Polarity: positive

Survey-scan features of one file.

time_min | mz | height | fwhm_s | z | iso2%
17.50 | 530.496 | 1.2e1 | 4 | - | -
17.50 | 633.615 | 3.9e1 | 8 | - | -
17.50 | 553.556 | 3.0e1 | 13 | - | -
17.50 | 716.696 | 2.4e1 | 7 | - | -
17.50 | 696.652 | 2.1e1 | 3 | - | -
17.51 | 591.575 | 3.7e1 | 11 | - | -
17.51 | 567.584 | 3.2e1 | 2 | - | -
17.51 | 659.635 | 3.2e1 | 7 | - | -
17.51 | 647.616 | 3.1e1 | 4 | - | -
17.51 | 498.508 | 3.0e1 | 5 | - | -
17.51 | 640.604 | 3.0e1 | 4 | - | -
17.51 | 600.570 | 2.9e1 | 7 | - | -
17.51 | 643.612 | 2.2e1 | 5 | - | -
17.51 | 671.626 | 2.0e1 | 5 | - | -
17.51 | 726.683 | 1.5e1 | 4 | - | -
17.51 | 526.425 | 9.1e0 | 3 | - | -
17.51 | 149.031 | 8.1e0 | 4 | - | -
17.52 | 510.504 | 3.1e1 | 7 | - | -
17.52 | 507.481 | 1.9e1 | 8 | - | -
17.53 | 562.547 | 4.4e1 | 9 | - | -
17.53 | 619.609 | 3.1e1 | 6 | - | -
17.53 | 573.532 | 2.1e1 | 3 | - | -
17.53 | 561.511 | 2.1e1 | 6 | - | -
17.53 | 528.555 | 1.9e1 | 4 | - | -
17.53 | 657.614 | 1.8e1 | 5 | - | -
17.53 | 365.903 | 9.1e0 | 5 | - | -
17.54 | 602.564 | 4.5e1 | 4 | - | -
17.54 | 595.606 | 3.9e1 | 9 | - | -
17.54 | 680.682 | 3.6e1 | 7 | - | -
17.54 | 577.548 | 3.4e1 | 11 | - | -
17.54 | 512.518 | 2.7e1 | 4 | - | -
17.54 | 611.630 | 2.3e1 | 2 | - | -
17.54 | 519.471 | 1.7e1 | 6 | - | -
17.54 | 456.462 | 1.0e1 | 3 | - | -
17.55 | 609.621 | 3.5e1 | 9 | - | -
17.55 | 715.693 | 1.8e1 | 4 | - | -
17.56 | 565.556 | 4.4e1 | 16 | - | -
17.56 | 217.115 | 2.7e1 | 6 | - | -
17.56 | 521.481 | 2.2e1 | 3 | - | -
17.56 | 560.519 | 2.9e1 | 7 | - | -
17.56 | 526.531 | 2.8e1 | 2 | - | -
17.56 | 631.606 | 2.7e1 | 4 | - | -
17.56 | 532.484 | 2.6e1 | 6 | - | -
17.56 | 732.733 | 2.3e1 | 5 | - | -
17.56 | 613.552 | 1.8e1 | 4 | - | -
17.57 | 700.671 | 2.4e1 | 4 | - | -
17.57 | 631.594 | 2.1e1 | 5 | - | -
17.57 | 697.639 | 1.3e1 | 3 | - | -
17.58 | 568.588 | 4.0e1 | 5 | - | -
17.58 | 331.220 | 1.4e1 | 7 | - | -
17.59 | 603.561 | 3.7e1 | 3 | - | -
17.59 | 548.523 | 3.4e1 | 2 | - | -
17.59 | 100.118 | 3.3e1 | 2 | - | -
17.59 | 537.528 | 3.1e1 | 6 | - | -
17.59 | 661.657 | 2.3e1 | 5 | - | -
17.59 | 102.096 | 2.0e1 | 6 | - | -
17.59 | 559.516 | 1.9e1 | 4 | - | -
17.59 | 494.486 | 1.8e1 | 4 | - | -
17.59 | 557.470 | 1.4e1 | 7 | - | -
17.59 | 719.734 | 1.3e1 | 6 | - | -
17.59 | 197.977 | 1.1e1 | 3 | - | -
17.60 | 549.512 | 2.4e1 | 7 | - | -
17.60 | 572.529 | 1.9e1 | 6 | - | -
17.61 | 664.681 | 4.1e1 | 4 | - | -
17.61 | 522.506 | 3.1e1 | 8 | - | -
17.61 | 617.585 | 2.7e1 | 3 | - | -
17.61 | 129.992 | 3.2e1 | 21 | - | -
17.61 | 651.650 | 2.9e1 | 5 | - | -
17.61 | 689.658 | 2.7e1 | 6 | - | -
17.61 | 726.683 | 1.7e1 | 3 | - | -
17.62 | 690.677 | 3.5e1 | 7 | - | -
17.62 | 583.625 | 1.9e1 | 8 | - | -
17.62 | 541.573 | 1.7e1 | 5 | - | -
17.63 | 714.687 | 2.6e1 | 7 | - | -
17.63 | 603.574 | 2.5e1 | 4 | - | -
17.63 | 705.696 | 2.3e1 | 5 | - | -
17.63 | 722.746 | 1.9e1 | 3 | - | -
17.64 | 644.617 | 4.1e1 | 9 | - | -
17.64 | 630.590 | 4.0e1 | 5 | - | -
17.64 | 802.807 | 3.5e1 | 6 | - | -
17.64 | 573.521 | 2.2e1 | 3 | - | -
17.64 | 748.724 | 2.1e1 | 4 | - | -
17.64 | 326.890 | 2.0e1 | 8 | - | -
17.64 | 521.498 | 1.7e1 | 4 | - | -
17.64 | 532.499 | 1.6e1 | 5 | - | -
17.64 | 462.865 | 1.5e1 | 4 | - | -
17.64 | 681.736 | 1.5e1 | 5 | - | -
17.65 | 621.616 | 4.2e1 | 4 | - | -
17.65 | 838.850 | 3.6e1 | 6 | - | -
17.65 | 605.910 | 2.7e1 | 3 | - | -
17.65 | 440.965 | 7.5e0 | 5 | - | -
17.66 | 550.536 | 4.5e1 | 7 | - | -
17.66 | 469.937 | 4.1e1 | 4 | - | -
17.66 | 666.823 | 3.4e1 | 5 | - | -
17.66 | 906.840 | 3.0e1 | 3 | - | -
17.66 | 642.610 | 2.8e1 | 10 | - | -
17.66 | 615.560 | 2.4e1 | 6 | - | -
17.66 | 741.880 | 2.3e1 | 6 | - | -
17.66 | 487.384 | 1.9e1 | 5 | - | -
17.66 | 1149.779 | 8.1e0 | 4 | - | -
17.67 | 616.581 | 3.7e1 | 5 | - | -
17.67 | 684.647 | 2.9e1 | 6 | - | -
17.67 | 712.662 | 1.5e1 | 4 | - | -
17.67 | 480.455 | 1.3e1 | 3 | - | -
17.67 | 688.663 | 4.3e1 | 9 | - | -
17.67 | 579.566 | 3.7e1 | 4 | - | -
17.67 | 496.489 | 2.7e1 | 5 | - | -
17.67 | 708.698 | 2.6e1 | 4 | - | -
17.67 | 549.523 | 2.5e1 | 5 | - | -
17.67 | 693.700 | 1.8e1 | 5 | - | -
17.67 | 945.823 | 1.4e1 | 6 | - | -
17.67 | 490.449 | 1.1e1 | 2 | - | -
17.68 | 538.536 | 4.5e1 | 4 | - | -
17.68 | 770.855 | 4.5e1 | 4 | - | -
17.68 | 614.576 | 3.6e1 | 4 | - | -
17.68 | 589.550 | 3.5e1 | 8 | - | -
17.68 | 401.951 | 3.3e1 | 6 | - | -
17.68 | 498.520 | 2.1e1 | 4 | - | -
17.68 | 762.758 | 1.6e1 | 5 | - | -
17.68 | 339.364 | 1.2e1 | 4 | - | -
17.68 | 902.734 | 9.1e0 | 4 | - | -
17.69 | 609.457 | 4.0e1 | 5 | - | -
17.69 | 540.556 | 3.9e1 | 3 | - | -
17.69 | 574.536 | 3.5e1 | 11 | - | -
17.69 | 577.559 | 3.2e1 | 6 | - | -
17.69 | 556.593 | 2.1e1 | 4 | - | -
17.70 | 601.546 | 3.5e1 | 3 | - | -
17.70 | 615.546 | 3.3e1 | 4 | - | -
17.70 | 537.919 | 3.1e1 | 6 | - | -
17.70 | 704.696 | 3.1e1 | 5 | - | -
17.70 | 510.508 | 3.0e1 | 4 | - | -
17.70 | 656.633 | 2.2e1 | 9 | - | -
17.70 | 545.472 | 2.1e1 | 8 | - | -
17.70 | 695.708 | 1.8e1 | 5 | - | -
17.70 | 733.740 | 1.5e1 | 6 | - | -
17.70 | 527.559 | 1.3e1 | 5 | - | -
17.70 | 489.410 | 1.0e1 | 4 | - | -
17.71 | 550.546 | 4.5e1 | 10 | - | -
17.71 | 638.663 | 4.1e1 | 11 | - | -
17.71 | 548.529 | 4.0e1 | 7 | - | -
17.71 | 273.172 | 3.7e1 | 6 | - | -
17.71 | 617.577 | 3.0e1 | 6 | - | -
17.71 | 533.498 | 2.4e1 | 6 | - | -
17.71 | 541.561 | 2.3e1 | 3 | - | -
17.71 | 1042.804 | 1.3e1 | 5 | - | -
17.71 | 492.465 | 1.0e1 | 5 | - | -
17.72 | 546.499 | 2.9e1 | 8 | - | -
17.72 | 1074.754 | 1.8e1 | 3 | - | -
17.72 | 535.502 | 3.2e1 | 6 | - | -
17.72 | 732.751 | 2.1e1 | 3 | - | -
17.72 | 722.730 | 2.0e1 | 3 | - | -
17.72 | 517.455 | 1.9e1 | 8 | - | -
17.72 | 480.448 | 1.3e1 | 4 | - | -
17.72 | 157.086 | 9.4e0 | 6 | - | -
17.73 | 554.576 | 4.1e1 | 3 | - | -
17.73 | 616.590 | 4.1e1 | 3 | - | -
17.73 | 686.675 | 2.9e1 | 5 | - | -
17.73 | 443.343 | 1.9e1 | 5 | - | -
17.73 | 542.581 | 1.8e1 | 6 | - | -
17.73 | 526.437 | 9.4e0 | 4 | - | -
17.74 | 672.644 | 3.7e1 | 10 | - | -
17.74 | 567.569 | 3.2e1 | 5 | - | -
17.74 | 609.625 | 3.2e1 | 4 | - | -
17.74 | 549.514 | 3.1e1 | 5 | - | -
17.74 | 555.566 | 1.9e1 | 5 | - | -
17.74 | 681.701 | 1.6e1 | 5 | - | -
17.75 | 635.629 | 4.2e1 | 9 | - | -
17.75 | 619.601 | 3.7e1 | 3 | - | -
17.75 | 566.903 | 3.5e1 | 3 | - | -
17.75 | 633.620 | 3.4e1 | 6 | - | -
17.75 | 522.515 | 3.0e1 | 4 | - | -
17.75 | 129.994 | 2.6e1 | 5 | - | -
17.75 | 559.497 | 2.3e1 | 7 | - | -
17.75 | 712.689 | 2.0e1 | 4 | - | -
17.75 | 102.135 | 1.8e1 | 6 | - | -
17.75 | 527.431 | 1.7e1 | 2 | - | -
17.76 | 601.555 | 3.0e1 | 4 | - | -
17.76 | 553.562 | 2.8e1 | 3 | - | -
17.76 | 572.524 | 2.8e1 | 7 | - | -
17.76 | 520.491 | 2.4e1 | 6 | - | -
17.76 | 547.509 | 2.3e1 | 6 | - | -
17.77 | 607.610 | 4.5e1 | 10 | - | -
17.77 | 591.574 | 4.1e1 | 7 | - | -
17.77 | 534.499 | 3.9e1 | 4 | - | -
17.77 | 665.672 | 3.7e1 | 5 | - | -
17.77 | 551.543 | 3.6e1 | 4 | - | -
17.77 | 644.624 | 3.5e1 | 5 | - | -
17.77 | 593.581 | 3.4e1 | 4 | - | -
17.77 | 560.525 | 3.3e1 | 7 | - | -
17.78 | 574.539 | 4.3e1 | 3 | - | -
17.78 | 688.681 | 3.8e1 | 4 | - | -
17.78 | 406.339 | 2.0e1 | 3 | - | -
17.78 | 754.741 | 1.4e1 | 3 | - | -
17.78 | 719.722 | 2.1e1 | 7 | - | -
17.78 | 391.294 | 1.6e1 | 3 | - | -
17.81 | 649.646 | 3.8e1 | 8 | - | -
17.81 | 669.632 | 2.1e1 | 4 | - | -
17.82 | 104.509 | 4.2e1 | 3 | - | -
17.82 | 109.968 | 4.0e1 | 4 | - | -
17.82 | 179.002 | 3.9e1 | 3 | - | -
